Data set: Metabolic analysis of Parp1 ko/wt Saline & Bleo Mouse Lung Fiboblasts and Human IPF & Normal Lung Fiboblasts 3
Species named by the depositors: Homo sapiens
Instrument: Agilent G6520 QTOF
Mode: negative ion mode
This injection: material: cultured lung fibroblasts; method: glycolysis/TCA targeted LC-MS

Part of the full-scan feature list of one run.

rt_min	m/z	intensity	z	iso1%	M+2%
4.59	131.090	7.1e3	-	-	-
4.59	187.006	6.8e3	-	-	-
4.61	343.227	4.6e4	1	25	-
4.61	557.285	7.5e3	-	-	-
4.61	242.220	3.8e3	-	-	-
4.63	345.242	1.6e4	1	24	-
4.63	347.258	8.6e3	-	-	-
4.63	251.201	6.4e3	1	18	-
4.63	379.206	3.8e3	-	-	-
4.64	555.271	2.5e4	1	32	-
4.66	511.302	8.4e3	-	-	-
4.71	227.201	6.8e4	-	-	-
4.72	509.287	2.1e4	1	28	-
4.74	531.272	7.5e3	1	34	-
4.78	228.205	1.1e4	-	-	-
4.79	319.227	4.0e5	1	21	-
4.79	355.203	2.9e4	-	-	-
4.79	321.240	2.8e4	1	22	-
4.79	507.272	1.4e4	1	27	-
4.81	172.991	1.6e4	1	8	9
4.81	484.274	1.1e4	1	25	-
4.81	357.204	1.1e4	1	23	-
4.81	225.185	5.0e3	1	21	-
4.81	157.036	4.8e3	-	-	-
4.86	483.271	4.6e4	-	-	-
4.87	356.206	7.0e3	-	-	-
4.89	299.258	6.3e4	1	19	-
4.89	317.211	3.3e4	-	-	-
4.89	310.138	3.6e3	-	-	-
4.94	318.215	7.7e3	-	-	-
4.94	207.069	6.2e3	1	20	-
4.97	321.043	5.1e3	1	15	-
4.99	180.059	4.9e3	-	-	-
5.01	88.040	7.3e3	-	-	-
5.02	295.227	5.0e4	1	22	-
5.02	377.084	4.8e3	-	-	-
5.04	335.229	7.1e3	1	26	-
5.04	481.255	4.1e3	-	-	-
5.06	213.185	7.6e3	-	-	-
5.11	179.055	6.0e4	-	-	-
5.11	199.170	2.3e4	1	16	-
5.11	299.201	6.5e3	1	25	-
5.12	239.076	2.4e4	-	-	-
5.12	331.205	5.2e3	1	18	-
5.12	297.240	3.9e3	-	-	-
5.16	188.985	2.4e4	1	9	6
5.19	280.223	4.8e3	-	-	-
5.21	244.137	4.8e3	-	-	-
5.24	196.074	6.3e3	-	-	-
5.26	291.170	5.5e3	-	-	-
5.26	280.214	3.8e3	-	-	-
5.27	116.071	2.4e4	-	-	-
5.36	185.154	3.9e3	1	12	-
5.37	387.165	1.5e4	1	17	-
5.41	220.118	2.3e4	-	-	-
5.42	871.383	3.7e3	1	40	-
5.44	146.081	2.3e4	-	-	-
5.51	373.173	7.3e3	-	-	-
5.51	171.138	5.0e3	1	16	-
5.52	153.018	1.0e4	-	-	-
5.52	710.278	8.8e3	1	29	-
5.52	217.025	5.6e3	-	-	-
5.52	682.589	4.5e3	-	-	-
5.57	684.602	6.8e3	-	-	-
5.57	712.277	3.5e3	1	29	-
5.59	114.055	9.1e3	-	-	-
5.61	318.110	5.6e3	-	-	-
5.66	967.381	4.4e3	-	-	-
5.69	59.014	7.5e3	-	-	-
5.72	171.006	6.6e3	1	7	-
5.79	421.173	8.6e3	1	27	-
5.79	165.074	4.5e3	-	-	-
5.81	317.119	1.8e4	-	-	-
5.86	164.071	4.0e4	-	-	-
5.89	573.217	9.1e3	-	-	-
5.94	203.082	1.4e4	-	-	-
5.94	168.042	4.1e3	-	-	-
5.96	282.083	4.5e3	-	-	-
5.97	243.082	9.3e3	-	-	-
5.99	460.184	3.8e3	-	-	-
6.06	292.071	5.3e4	-	-	-
6.06	294.069	1.8e4	-	-	-
6.07	316.116	1.5e5	-	-	-
6.07	242.079	1.1e5	-	-	-
6.07	549.173	9.5e3	1	22	-
6.07	405.145	5.0e3	-	-	-
6.09	808.274	3.9e3	-	-	-
6.11	148.043	9.5e3	1	9	-
6.12	806.275	9.7e3	-	-	-
6.14	1040.037	3.9e4	1	28	-
6.14	959.987	3.5e3	-	-	-
6.24	318.106	6.1e3	-	-	-
6.24	551.171	3.7e3	-	-	-
6.31	212.001	1.2e4	1	12	7
6.32	293.075	5.9e3	-	-	-
6.37	157.122	6.7e3	-	-	-
6.56	248.972	8.2e3	-	-	-
6.56	222.133	4.6e3	-	-	-
6.66	345.142	1.2e4	-	-	-
6.76	130.051	4.3e3	1	8	-
6.94	143.107	5.1e3	-	-	-
6.96	392.133	9.4e3	1	19	-
7.02	451.089	4.1e3	-	-	-
7.06	135.030	1.5e5	1	7	-
7.11	599.318	2.6e4	1	30	8
7.16	165.978	4.2e3	-	-	-
7.19	243.045	4.2e3	-	-	-
7.21	389.193	5.9e3	-	-	-
7.26	597.302	4.7e3	-	-	-
7.27	619.287	2.2e4	1	32	-
7.27	387.193	1.6e4	1	23	-
7.27	329.190	6.9e3	1	20	-
7.34	213.113	9.6e3	1	13	-
7.36	137.025	5.6e3	-	-	-
7.46	571.287	7.0e3	1	32	-
7.49	414.212	8.8e3	-	-	-
7.57	175.042	8.6e3	-	-	-
7.59	351.217	5.0e4	1	25	-
7.59	333.206	6.9e3	1	23	-
7.59	207.069	6.3e3	-	-	-
7.61	315.194	5.7e3	-	-	-
7.76	864.574	6.1e3	1	51	-
7.76	862.558	5.1e3	1	54	-
7.81	834.528	2.7e5	1	50	-
7.86	805.984	1.3e5	1	16	2
7.86	896.014	9.7e3	1	18	-
7.87	836.542	1.9e5	1	45	-
7.87	866.589	4.9e3	1	53	-
7.89	832.512	9.6e3	1	51	-
7.92	838.558	1.5e5	1	45	17
7.92	824.545	4.0e3	1	45	-
7.96	810.528	3.7e5	1	47	-
7.99	808.511	2.1e4	1	50	-
8.01	842.589	1.2e4	1	55	-
8.01	171.102	4.4e3	-	-	-
8.04	812.541	1.6e5	1	40	24
8.04	806.496	1.9e4	1	50	-
8.04	844.602	5.2e3	1	43	15
8.11	816.572	1.6e4	1	42	17
8.12	383.243	2.6e4	1	25	-
8.12	419.222	5.0e3	1	27	35
8.14	782.496	1.8e4	1	49	-
8.16	115.076	3.6e3	-	-	-
8.21	788.544	4.0e5	1	45	12
8.21	786.528	1.2e5	1	43	-
8.21	784.510	1.1e4	1	49	-
8.26	774.529	7.2e3	1	45	22
8.27	760.512	7.7e4	1	44	19
8.29	758.496	1.4e4	1	43	-
8.41	732.480	9.0e3	1	45	-
8.41	734.494	7.3e3	1	36	-
8.42	268.076	1.7e4	-	-	-
8.46	242.175	2.2e4	1	19	2
8.51	267.073	1.4e5	-	-	-
8.57	305.045	5.5e3	-	-	-
8.57	539.136	4.6e3	1	29	-
8.59	303.049	1.4e4	-	-	-
8.62	180.066	2.8e4	1	12	-
8.69	353.232	8.4e3	1	25	-
8.69	482.118	7.2e3	-	-	-
8.71	483.115	2.8e4	1	19	-
8.72	248.972	6.1e3	-	-	-
8.72	389.209	5.3e3	1	23	36
8.72	381.108	3.7e3	-	-	-
8.76	392.087	9.4e3	1	20	9
8.96	628.174	9.6e3	-	-	-
9.09	249.021	1.2e5	-	-	-
9.09	126.003	8.1e4	-	-	-
9.09	876.090	2.4e4	1	25	-
9.09	79.957	9.0e3	-	-	-
9.11	125.009	5.6e4	-	-	-
9.11	749.078	5.2e4	1	23	32
9.11	626.061	7.2e3	1	20	-
9.11	1186.628	7.1e3	-	-	-
9.11	1061.612	6.8e3	1	99	-
9.11	1188.627	5.2e3	-	-	-
9.11	625.066	4.9e3	-	-	-
9.12	374.035	7.7e3	-	-	-
9.14	251.018	1.2e4	-	-	-
9.14	1062.109	4.3e3	2	159	-
9.16	124.006	1.7e6	-	-	-
9.16	499.049	7.6e4	1	15	21
9.16	624.064	2.7e4	-	-	-
9.16	999.108	2.2e4	1	32	45
9.16	1124.122	2.1e4	1	60	55
9.17	874.093	6.4e4	1	27	-
9.17	1124.621	5.1e3	1	97	-
9.19	250.023	8.2e3	-	-	-
9.19	1187.129	4.9e3	2	185	-
9.24	190.053	3.6e3	-	-	-
9.31	369.227	1.1e4	1	27	-
9.36	166.017	1.0e4	-	-	-
9.52	469.099	2.2e4	-	-	-
9.54	468.102	5.5e3	-	-	-
9.57	271.003	7.6e3	-	-	-
9.57	174.087	6.5e3	-	-	-
9.59	118.050	1.0e4	-	-	-
9.61	131.082	6.0e3	-	-	-
9.62	470.102	4.3e3	-	-	-
9.69	405.203	3.8e3	1	29	-
9.84	145.061	1.6e5	1	7	-
9.86	127.050	1.5e4	-	-	-
9.89	248.972	7.7e3	-	-	-
9.99	249.027	4.3e3	-	-	-
10.04	217.003	3.8e3	-	-	-
10.36	249.035	6.4e3	-	-	-
10.57	215.050	1.1e4	-	-	-
10.57	429.104	4.8e3	1	16	-
10.59	154.062	2.3e4	1	9	-
10.61	267.073	5.4e3	-	-	-
10.64	140.011	7.9e3	-	-	-
10.67	451.085	6.5e3	1	16	-
10.71	214.048	1.6e5	-	-	-
10.71	131.046	2.4e4	-	-	-
10.71	701.189	1.3e4	1	30	44
10.72	274.006	9.1e3	-	-	-
10.72	572.297	4.3e3	1	30	15
10.74	524.298	2.8e4	1	28	6
10.74	247.040	1.9e4	1	16	-
10.76	272.007	2.5e4	-	-	-
10.76	959.975	3.8e3	-	-	-
10.77	389.921	4.3e3	-	-	-
10.79	329.965	7.0e3	-	-	-
10.79	113.035	4.6e3	-	-	-
10.81	570.281	5.4e3	1	35	-
10.82	249.037	7.9e3	1	15	8
10.82	331.962	5.1e3	-	-	-
10.82	300.039	3.8e3	1	16	-
10.84	568.266	9.5e3	1	34	-
10.84	261.056	4.9e3	1	16	44
10.84	387.923	3.8e3	-	-	-
10.91	522.281	7.7e3	1	34	-
10.91	544.267	7.7e3	1	30	-
10.92	208.934	3.6e3	1	12	51
10.99	164.038	4.4e3	-	-	-
11.09	955.971	3.5e5	1	18	32
11.09	855.976	9.9e3	1	20	35
11.11	221.012	1.1e4	1	15	13
11.11	298.989	6.3e3	-	-	-
11.11	187.043	4.9e3	-	-	-
11.12	92.928	1.2e4	-	-	-
11.12	152.883	6.3e3	-	-	-
11.12	150.886	6.2e3	-	-	-
11.16	268.800	2.0e4	-	-	-
11.16	266.803	1.2e4	-	-	-
11.16	444.672	5.2e3	-	-	-
11.16	328.755	5.0e3	-	-	-
11.16	504.628	4.6e3	-	-	-
11.16	272.794	4.3e3	-	-	-
11.17	270.797	1.4e4	-	-	-
11.17	94.924	7.3e3	-	-	-
11.17	326.758	5.7e3	-	-	-
11.17	210.841	3.7e3	-	-	-
11.19	502.630	5.9e3	-	-	-
11.19	562.586	5.0e3	-	-	-
11.19	500.633	5.0e3	-	-	-
11.19	442.675	4.7e3	-	-	-
11.19	558.592	4.1e3	-	-	-
11.19	446.669	3.8e3	-	-	-
11.19	794.420	3.6e3	1	17	93
11.21	1010.025	1.2e4	1	26	-
11.21	171.027	7.6e3	-	-	-
11.21	560.589	6.0e3	-	-	-
11.22	218.103	5.1e4	1	11	2
11.22	189.040	2.2e4	1	7	-
11.22	146.982	7.7e3	-	-	-
11.37	128.034	1.0e4	-	-	-
11.41	451.089	3.9e3	1	18	-
11.42	152.995	4.0e3	-	-	-
11.44	338.936	4.1e3	-	-	-
11.49	118.969	8.9e3	-	-	-
11.57	185.023	3.9e3	-	-	-
11.64	362.980	1.3e4	-	-	-
11.66	116.972	2.3e4	-	-	-
11.69	142.019	1.2e4	-	-	-
11.69	280.977	8.5e3	-	-	-
11.71	364.977	4.7e3	-	-	-
11.71	690.982	3.7e3	-	-	-
11.76	223.019	2.2e4	1	9	3
11.76	469.027	1.9e4	1	15	-
11.76	444.982	8.1e3	-	-	-
11.76	526.985	6.9e3	1	20	-
11.76	608.986	5.1e3	1	19	-
11.81	306.025	4.4e3	1	27	-
11.82	387.024	3.5e4	1	13	-
11.82	551.029	1.2e4	-	-	-
11.84	141.016	2.2e5	-	-	-
11.84	715.029	5.0e3	-	-	-
11.87	59.014	4.2e4	-	-	-
11.89	305.022	4.1e4	-	-	-
11.89	633.029	8.0e3	-	-	-
11.94	345.015	7.7e3	-	-	-
11.94	574.990	3.6e3	-	-	-
12.01	410.986	4.5e3	-	-	-
12.01	715.020	4.3e3	-	-	-
12.02	427.017	4.3e3	1	16	-
12.11	207.069	5.8e3	-	-	-
12.26	175.042	1.2e4	-	-	-
12.31	217.010	4.0e3	-	-	-
12.36	469.094	4.7e3	-	-	-
12.46	135.029	7.6e3	-	-	-
12.69	451.089	6.4e4	1	18	5
12.69	450.092	1.5e4	-	-	-
12.72	245.042	2.5e4	1	9	-
12.89	165.039	6.8e3	-	-	-
12.89	195.050	5.9e3	-	-	-
13.04	308.097	4.6e3	-	-	-
13.14	173.008	2.3e4	-	-	-
13.14	99.008	2.0e4	1	6	-
13.16	228.004	9.4e3	-	-	-
13.16	210.983	4.8e3	-	-	-
13.16	190.035	3.6e3	-	-	-
13.17	228.993	2.6e4	1	7	-
13.17	142.998	2.5e4	1	7	-
13.17	208.985	1.3e4	-	-	-
13.17	112.987	1.3e4	1	6	-
13.17	226.011	1.2e4	-	-	-
13.17	181.009	4.4e3	-	-	-
13.19	226.996	7.0e4	-	-	-
13.19	191.019	6.9e3	-	-	-
13.19	115.003	6.7e3	-	-	-
13.19	111.008	5.5e3	1	11	-
13.19	57.035	4.0e3	-	-	-
13.21	175.024	9.2e4	1	7	2
13.22	129.019	9.5e3	1	10	-
13.22	87.008	3.6e3	-	-	-
13.24	151.025	3.3e4	1	8	-
13.36	324.092	5.3e3	1	18	-
13.47	719.464	3.6e3	1	43	-
13.54	176.983	4.7e3	-	-	-
13.69	695.464	4.7e3	1	43	-
13.71	437.073	5.6e3	1	18	-
13.82	146.045	5.9e3	-	-	-
13.92	671.463	6.7e3	1	37	-
13.94	673.479	6.4e3	1	42	-
14.11	211.970	8.9e3	1	7	-
14.11	175.030	7.3e3	-	-	-
14.12	236.014	6.2e3	-	-	-
14.14	154.011	2.2e4	-	-	-
14.14	214.032	5.7e3	-	-	-
14.16	167.020	1.9e4	-	-	-
14.16	442.067	8.1e3	1	21	5
14.16	114.019	4.1e3	-	-	-
14.16	663.031	3.7e3	-	-	-
14.17	132.030	2.2e5	1	5	1
14.17	287.049	5.6e4	1	10	3
14.17	331.012	1.8e4	1	12	-
14.17	309.031	1.6e4	1	10	-
14.17	645.448	1.3e4	-	-	-
14.17	189.988	1.0e4	-	-	-
14.17	486.031	7.7e3	1	16	-
14.17	88.040	6.1e3	-	-	-
14.17	464.049	3.8e3	-	-	-
14.17	191.985	3.7e3	-	-	-
14.21	115.003	1.0e4	1	6	-
14.29	345.026	8.4e3	1	11	-
14.29	646.451	5.5e3	-	-	-
14.31	323.046	1.1e4	1	15	-
14.32	301.064	2.5e4	1	13	-
14.36	514.062	4.1e3	1	20	-
14.41	168.027	4.0e4	-	-	-
14.41	337.062	2.9e4	1	12	3
14.41	204.004	1.7e4	-	-	-
14.41	228.047	6.4e3	-	-	-
14.42	146.045	3.9e5	1	6	1
14.42	315.080	6.0e4	1	12	3
14.42	102.055	3.8e3	-	-	-
14.44	128.034	4.0e4	1	8	-
14.44	550.060	3.9e3	1	21	-
14.46	359.043	1.8e4	1	14	-
14.46	528.077	6.4e3	1	19	-
14.46	250.030	3.8e3	1	14	-
14.47	647.462	6.6e3	-	-	-
14.47	206.001	6.2e3	-	-	-
14.49	619.432	3.8e3	1	42	13
14.52	227.984	3.6e3	-	-	-
14.57	225.986	8.4e3	-	-	-
14.67	160.060	8.1e3	1	12	-
14.71	960.001	4.2e3	1	16	-
14.89	168.041	3.0e4	1	6	-
14.91	218.034	7.5e3	-	-	-
14.92	242.079	1.7e4	-	-	-
15.44	199.967	3.6e3	-	-	-
15.46	445.051	1.4e4	1	15	5
15.46	197.969	1.0e4	-	-	-
15.47	78.959	1.3e4	-	-	-
15.47	288.119	1.1e4	1	18	-
15.47	217.989	5.7e3	-	-	-
15.47	222.014	4.3e3	-	-	-
15.49	140.011	1.1e5	-	-	-
15.49	303.012	1.5e4	1	8	6
15.49	281.030	1.1e4	-	-	-
15.49	320.091	6.1e3	1	17	7
15.49	318.986	5.6e3	-	-	-
15.49	444.030	5.4e3	-	-	-
15.67	420.066	6.3e3	-	-	-
15.72	419.062	3.5e4	-	-	-
15.76	418.066	9.2e3	-	-	-
15.77	455.083	5.0e3	1	22	-
15.79	438.077	3.9e3	1	34	-
